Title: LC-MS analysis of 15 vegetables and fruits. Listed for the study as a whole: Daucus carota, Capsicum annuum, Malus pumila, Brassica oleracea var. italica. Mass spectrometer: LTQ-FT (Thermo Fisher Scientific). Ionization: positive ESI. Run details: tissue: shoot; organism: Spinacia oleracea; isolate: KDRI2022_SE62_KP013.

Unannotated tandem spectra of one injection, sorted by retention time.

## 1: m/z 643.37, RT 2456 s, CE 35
major [40-100%] | 626.27
moderate [10-40%] | 257.27 312.45 313.31 336.38 370.57 371.31 442.81 464.35 475.47 480.23 482.11 515.23 537.36 547.52 555.27 562.96 577.33 596.10 607.72 612.05 628.24 631.51
minor [0-10%] | 200.49 287.08 379.17 395.14 459.45 468.49 513.29 536.30 555.88 571.75 594.44 608.50 627.39

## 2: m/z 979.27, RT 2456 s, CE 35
major [40-100%] | 918.25 927.72 941.72 946.28 949.95 954.37 956.06
moderate [10-40%] | 686.25 784.14 798.19 803.51 816.38 828.31 924.21 935.39 936.35 949.12 952.68 962.34 963.70 966.90
minor [0-10%] | 347.89 630.54 661.18 765.29 780.18 846.59 864.32 895.10 947.56 961.14 967.89

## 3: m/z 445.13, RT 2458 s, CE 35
major [40-100%] | 427.30
moderate [10-40%] | 176.91 282.93 301.24 329.26 335.12 353.07 371.18 391.21 409.23
minor [0-10%] | 165.05 185.24 222.72 246.71 249.25 261.07 264.97 267.23 268.70 275.30 293.15 295.15 299.03 305.36 311.14 313.53 319.21 339.14 341.22 347.25 369.57 373.27 389.78 394.39 401.26 430.20

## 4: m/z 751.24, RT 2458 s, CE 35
major [40-100%] | 323.16 325.19 559.11
moderate [10-40%] | 291.02 311.12 523.15 541.08 588.76 732.05
minor [0-10%] | 228.90 247.23 315.16 335.19 340.91 347.23 377.24 417.09 419.16 427.25 431.13 433.19 435.07 437.13 455.18 485.20 505.27 537.25 622.50 701.40 715.49 720.15 729.58 733.02 733.62 734.74 739.14

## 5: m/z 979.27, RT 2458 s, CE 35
major [40-100%] | 941.81 951.04 961.03 968.06
moderate [10-40%] | 488.35 525.24 778.29 864.61 909.64 925.97 931.70 944.61 945.57 948.86 962.23 965.36 970.40
minor [0-10%] | 432.35 452.17 498.39 520.28 617.04 715.34 721.23 786.90 798.58 814.22 817.48 907.41 933.57 963.23

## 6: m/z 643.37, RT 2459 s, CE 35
major [40-100%] | 537.13 626.23 635.25
moderate [10-40%] | 403.13 445.41 446.33 464.16 482.37 511.23 512.25 515.24 527.32 529.20 534.46 536.20 554.36 555.21 561.41 562.57 573.60 587.27 600.35 608.32 609.13 616.08 627.76 630.77
minor [0-10%] | 311.19 481.01 509.21 544.09 599.55 613.35 620.35 621.72 622.37

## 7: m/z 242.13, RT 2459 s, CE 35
major [40-100%] | 111.89 224.00
moderate [10-40%] | 94.87 137.95
minor [0-10%] | 130.91

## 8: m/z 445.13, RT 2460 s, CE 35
major [40-100%] | 353.12 427.20
moderate [10-40%] | 177.01 268.83 301.31 329.14 335.12 371.24
minor [0-10%] | 144.94 165.03 196.95 215.01 245.07 255.37 257.12 269.93 281.18 282.94 296.64 297.45 302.09 313.22 314.46 319.12 331.16 364.52 371.85 385.16 391.31 399.87 409.27 414.35 425.51 428.14 429.35 436.41

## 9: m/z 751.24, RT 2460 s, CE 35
major [40-100%] | 323.04 325.11 559.09
moderate [10-40%] | 311.16 523.15 541.19 589.00 732.61
minor [0-10%] | 279.10 291.06 315.24 335.14 341.11 347.04 353.18 365.15 373.17 383.14 401.24 419.20 435.12 505.05 522.34 535.25 537.23 553.12 571.03 635.13 682.35 691.63 706.39 718.32 728.67 733.44 737.35 740.71

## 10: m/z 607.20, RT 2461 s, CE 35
major [40-100%] | 559.05 571.06 588.56 589.31
moderate [10-40%] | 329.27 340.88 445.02 500.54 519.12 526.18 535.24 541.33 547.91 561.93 574.58 575.27 583.99 590.63 597.83
minor [0-10%] | 284.18 323.37 341.73 376.75 379.30 392.36 430.14 474.04 484.46 489.96 531.02 553.12 572.80 577.82 585.51 591.75 595.94

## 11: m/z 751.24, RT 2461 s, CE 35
major [40-100%] | 323.15 324.96 559.19 560.08
moderate [10-40%] | 291.17 311.07 326.20 542.05 558.48 570.51 668.29 678.58 718.37 720.36 728.48 729.45 733.62 734.36 740.32
minor [0-10%] | 312.06 335.10 350.20 365.11 417.12 506.37 523.20 575.93 645.29 670.52 699.04 701.55 702.66 730.75 735.92 737.09 743.98

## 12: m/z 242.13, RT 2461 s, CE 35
major [40-100%] | 111.92 224.02
moderate [10-40%] | 94.84 137.95
minor [0-10%] | 130.93

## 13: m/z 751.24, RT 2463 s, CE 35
major [40-100%] | 323.12 325.12 559.07
moderate [10-40%] | 311.06 335.15 347.19 401.15 505.21 523.22 541.22
minor [0-10%] | 229.11 251.03 279.18 291.15 295.11 309.20 315.18 333.17 337.10 340.97 365.16 367.12 373.28 377.10 383.20 405.15 417.18 419.19 435.06 473.26 535.08 537.26 555.31 571.23 588.99 732.33

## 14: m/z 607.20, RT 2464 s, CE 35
major [40-100%] | 589.18 596.18
moderate [10-40%] | 329.16 473.16 477.28 486.28 545.56 546.86 555.33 558.58 561.53 567.97 571.19 573.86 575.25 576.44 588.14 590.25 594.66
minor [0-10%] | 233.03 259.14 317.28 387.43 389.13 418.38 445.54 474.10 476.23 516.86 519.05 526.33 531.22 532.31 553.16 592.85 597.73

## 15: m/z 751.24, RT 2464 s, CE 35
major [40-100%] | 323.09 325.18 326.21 542.13 559.07 560.15 723.03
moderate [10-40%] | 311.09 312.09 324.09 335.13 340.63 389.41 406.35 418.36 431.27 501.54 506.12 520.44 524.01 540.93 588.79 589.68 590.37 603.37 608.37 619.08 692.27 702.42 708.37 709.85 715.39 716.97 720.07 733.49 734.44

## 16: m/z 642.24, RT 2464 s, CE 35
major [40-100%] | 558.87 606.77
moderate [10-40%] | 191.04 335.28 378.90 466.20 502.81 558.23 574.43 589.29 610.08 613.29 623.21 624.30 632.73
minor [0-10%] | 340.35 375.01 396.98 448.75 491.03 494.25 497.76 511.33 514.38 521.07 523.07 559.57 561.41 562.27 568.21 569.21 571.02 585.84 605.85 627.16 630.32

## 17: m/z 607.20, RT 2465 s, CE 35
major [40-100%] | 432.08 446.16 526.88 572.35 590.32 597.06
moderate [10-40%] | 287.34 297.52 305.19 307.03 323.25 330.06 360.16 412.23 430.40 443.12 455.31 456.03 461.29 464.00 470.82 475.22 486.09 493.96 496.20 510.85 520.66 540.37 545.00 550.98 564.41 579.70 581.15 589.54 591.65 593.19

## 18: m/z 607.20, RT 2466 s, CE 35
major [40-100%] | 589.25
moderate [10-40%] | 208.40 310.49 359.13 365.29 427.08 459.18 473.19 477.27 518.64 532.04 540.68 554.85 558.94 571.10 580.11 588.51 590.70 598.42
minor [0-10%] | 201.04 321.28 407.25 445.67 457.44 474.25 475.07 495.67 516.83 520.44 527.14 542.35 557.31 562.49 575.20 577.66 597.65

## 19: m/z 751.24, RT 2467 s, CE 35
major [40-100%] | 310.85 312.08 323.02 325.19 559.25 560.08
moderate [10-40%] | 258.88 291.26 291.88 324.10 326.21 348.23 353.33 366.23 379.01 417.30 498.08 506.14 522.97 524.13 541.21 542.30 589.28 647.68 659.03 669.36 688.79 702.73 717.42 720.43 731.37 733.28 734.13 735.16 738.92 742.89

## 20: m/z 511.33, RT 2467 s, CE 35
major [40-100%] | 438.34 439.09 452.39 461.43 493.14 494.19
moderate [10-40%] | 200.99 202.99 245.98 263.03 288.73 319.04 325.21 336.23 349.16 390.32 423.62 450.27 451.26 466.92 472.70 475.44 476.18 489.28 491.35 494.98 496.03 502.12 502.88
minor [0-10%] | 275.30 310.97 335.02 394.67 399.45 457.81 477.47

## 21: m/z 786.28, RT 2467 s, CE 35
major [40-100%] | 325.12 559.14 588.93 750.94
moderate [10-40%] | 311.14 323.15 541.16 750.01
minor [0-10%] | 291.10 340.78 348.14 377.26 401.15 523.02 555.23 558.38 572.90 611.17 623.49 631.71 677.95 716.02 723.53 735.13 742.91 766.27 767.48 768.46 772.91 775.18

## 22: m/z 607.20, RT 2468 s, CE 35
major [40-100%] | 446.10 589.72 590.33
moderate [10-40%] | 284.16 347.55 431.97 443.06 461.09 479.27 495.48 496.17 506.19 520.06 554.09 561.81 565.91 567.95 572.15 580.44 582.53 583.18 585.73 591.35 599.05
minor [0-10%] | 307.30 314.29 328.26 360.09 361.38 425.23 469.21 499.87 527.67 545.95 560.66 564.85

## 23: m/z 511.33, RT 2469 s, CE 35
major [40-100%] | 438.76 461.33 493.16
moderate [10-40%] | 228.34 246.32 262.85 321.10 335.17 349.17 403.74 423.61 427.28 430.60 453.11 457.35 465.53 467.05 475.53 493.85 495.42
minor [0-10%] | 258.26 264.38 283.97 303.13 320.03 347.09 397.95 399.02 402.40 406.34 446.19 451.34 479.17 483.49 489.71 502.94

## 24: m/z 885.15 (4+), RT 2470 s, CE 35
major [40-100%] | 873.54 1130.69 1136.43
moderate [10-40%] | 824.50 841.60 845.42 849.75 852.86 856.23 865.63 866.47 868.78 871.08 1062.76 1071.41 1086.64 1091.02 1092.20 1101.75 1109.30 1110.12 1115.42 1118.67 1120.89 1121.87 1124.40 1127.99 1128.95 1130.01 1131.48 1135.53 1137.31 1141.25 1142.16 1146.48 1147.52

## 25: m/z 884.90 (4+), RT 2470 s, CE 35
major [40-100%] | 849.48 873.36 1071.66 1124.23 1127.91 1130.14 1131.08 1135.41 1136.34 1141.76 1147.15
moderate [10-40%] | 824.13 841.11 843.74 848.22 851.92 856.82 861.11 865.86 869.19 874.19 1063.32 1070.78 1082.14 1085.70 1086.73 1091.10 1092.08 1093.32 1097.42 1098.49 1099.38 1118.47 1121.82 1136.98 1140.98

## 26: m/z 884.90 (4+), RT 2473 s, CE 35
major [40-100%] | 849.46 865.61 868.88 872.98 873.68 1127.86 1130.57 1131.32 1135.59 1136.48 1141.50
moderate [10-40%] | 840.97 845.34 848.06 852.57 856.23 860.75 866.42 871.09 1028.82 1071.53 1086.48 1089.29 1096.94 1097.87 1102.04 1103.33 1107.92 1109.52 1115.30 1121.23 1125.12 1127.08 1129.90 1146.56 1147.23

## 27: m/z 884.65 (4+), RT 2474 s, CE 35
major [40-100%] | 873.32 1130.69 1146.76
moderate [10-40%] | 828.90 831.07 849.56 852.02 852.85 856.79 865.84 869.04 870.97 1053.45 1071.22 1072.04 1078.81 1082.02 1085.41 1086.68 1091.49 1098.83 1108.34 1109.34 1118.55 1120.99 1121.63 1124.82 1127.00 1127.88 1129.98 1132.19 1135.42 1136.10 1136.83 1141.10 1141.92

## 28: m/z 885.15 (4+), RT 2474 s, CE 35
major [40-100%] | 873.13 873.85 1086.55 1130.24 1130.86 1131.60 1136.17 1137.05 1141.83
moderate [10-40%] | 844.92 847.82 849.56 852.04 856.58 865.32 866.19 868.90 871.40 1053.08 1060.23 1065.82 1082.04 1091.08 1091.87 1097.14 1109.35 1111.90 1118.63 1121.25 1122.14 1127.11 1128.05 1135.35 1141.16 1146.57 1147.55

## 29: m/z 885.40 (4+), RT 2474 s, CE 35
major [40-100%] | 873.42 1130.55 1131.47 1136.28
moderate [10-40%] | 840.87 849.72 856.16 857.07 865.31 866.12 868.91 870.82 871.60 1060.10 1062.63 1065.63 1082.05 1086.83 1088.04 1091.76 1097.36 1098.54 1100.72 1109.18 1118.69 1121.29 1122.19 1124.99 1127.09 1128.13 1129.33 1135.27 1137.07 1140.94 1142.01 1147.11

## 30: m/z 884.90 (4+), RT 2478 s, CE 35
major [40-100%] | 865.88 873.54 1127.54 1130.34 1131.02 1135.76 1136.71 1141.14 1142.02
moderate [10-40%] | 840.93 845.36 848.28 849.46 852.04 852.84 856.06 859.62 868.66 869.34 871.15 1065.57 1071.42 1082.59 1085.87 1086.74 1089.60 1091.24 1098.07 1108.41 1109.56 1120.75 1124.11 1124.99 1128.27 1131.99 1146.64

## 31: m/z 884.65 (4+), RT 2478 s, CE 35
major [40-100%] | 873.23 1130.75 1136.72 1141.62
moderate [10-40%] | 822.19 831.19 840.88 847.99 848.94 849.56 852.27 856.64 865.78 868.97 870.52 1053.71 1071.36 1082.41 1086.39 1088.36 1089.18 1091.41 1092.67 1097.46 1107.86 1118.41 1121.36 1124.54 1126.70 1127.66 1129.75 1135.36 1136.00 1140.66 1146.50 1147.23

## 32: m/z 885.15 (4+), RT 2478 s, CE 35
major [40-100%] | 849.49 873.12 1130.51 1131.31 1136.38
moderate [10-40%] | 839.15 840.89 844.81 848.19 852.31 856.73 865.95 868.73 869.72 870.81 871.55 873.88 1059.44 1062.68 1071.37 1082.58 1085.39 1091.36 1092.15 1098.43 1108.70 1109.72 1125.16 1127.29 1128.23 1129.57 1135.33 1137.24 1141.46 1142.52 1146.91

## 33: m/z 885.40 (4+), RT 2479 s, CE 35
major [40-100%] | 873.45 1130.35 1131.11 1136.62 1141.75
moderate [10-40%] | 831.89 845.10 848.55 849.59 852.14 853.35 856.40 865.81 866.67 869.48 871.07 1065.89 1071.76 1086.81 1090.05 1091.14 1092.03 1093.03 1097.41 1098.46 1109.78 1118.55 1121.26 1124.19 1125.20 1127.26 1128.19 1135.59 1142.64 1146.66 1147.46

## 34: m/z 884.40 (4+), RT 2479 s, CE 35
major [40-100%] | 856.27 868.92 873.28 1071.35 1124.69 1127.90 1129.76 1130.65 1136.64
moderate [10-40%] | 849.38 851.82 852.91 865.57 871.34 1010.99 1053.20 1085.95 1086.68 1091.60 1097.39 1099.09 1099.89 1101.18 1107.39 1109.28 1111.08 1113.12 1118.46 1121.07 1126.95 1135.23 1135.90 1140.94 1141.63 1146.36 1146.99

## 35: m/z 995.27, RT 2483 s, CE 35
major [40-100%] | 934.52 942.20 972.05
moderate [10-40%] | 375.83 515.45 571.37 589.26 656.36 753.97 808.18 833.57 840.46 863.96 872.60 878.06 879.90 880.80 909.67 935.31 966.64 969.80
minor [0-10%] | 697.49 815.48 825.34 959.27

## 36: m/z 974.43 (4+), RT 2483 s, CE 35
major [40-100%] | 958.45 961.02 962.75 1179.10 1249.59 1250.25 1255.25
moderate [10-40%] | 906.19 909.14 913.13 933.52 936.98 941.56 950.86 953.89 956.56 960.33 1117.80 1118.79 1123.92 1173.38 1179.77 1194.19 1199.24 1201.75 1211.62 1217.47 1237.64 1238.33 1243.58 1244.28 1248.77 1254.30 1256.13 1259.40 1260.12

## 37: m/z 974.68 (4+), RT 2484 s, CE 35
major [40-100%] | 958.18 960.89 962.83 1243.99 1249.51 1250.22
moderate [10-40%] | 909.03 913.21 933.00 937.10 941.54 950.74 954.12 955.84 956.84 958.82 961.57 1118.78 1166.67 1167.65 1178.85 1179.57 1185.27 1199.88 1210.67 1216.78 1217.51 1232.17 1237.54 1238.39 1243.02 1248.71 1254.78 1255.65 1259.62 1260.46

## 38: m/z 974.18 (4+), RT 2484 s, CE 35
major [40-100%] | 958.36 960.79 962.68 1243.97 1249.15 1250.00
moderate [10-40%] | 913.17 932.95 934.62 936.94 941.53 944.46 945.51 950.92 953.81 955.46 956.47 1118.21 1178.79 1179.43 1193.87 1199.75 1211.43 1216.76 1217.49 1222.49 1237.45 1238.08 1240.27 1243.30 1254.47 1255.11 1259.59 1260.62 1266.07 1613.00

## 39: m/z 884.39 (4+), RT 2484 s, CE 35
major [40-100%] | 869.11 873.50 1124.62 1127.32 1130.37 1131.04 1135.53 1136.34 1136.99 1141.63
moderate [10-40%] | 826.07 844.61 849.55 852.58 856.39 860.94 865.75 870.90 872.86 1053.62 1059.54 1063.60 1070.64 1071.58 1076.74 1082.26 1085.95 1086.90 1091.26 1096.73 1097.65 1100.78 1121.19 1121.83 1129.73 1147.16

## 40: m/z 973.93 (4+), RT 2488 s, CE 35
major [40-100%] | 958.40 960.89 963.03 1179.49 1243.46 1244.15 1249.77
moderate [10-40%] | 913.45 933.53 937.21 941.43 950.06 950.84 955.81 962.37 1118.37 1123.92 1173.36 1193.63 1196.04 1199.87 1200.71 1206.10 1211.20 1214.67 1217.01 1217.76 1222.40 1231.91 1237.39 1238.26 1248.81 1250.46 1254.76 1255.54 1260.26
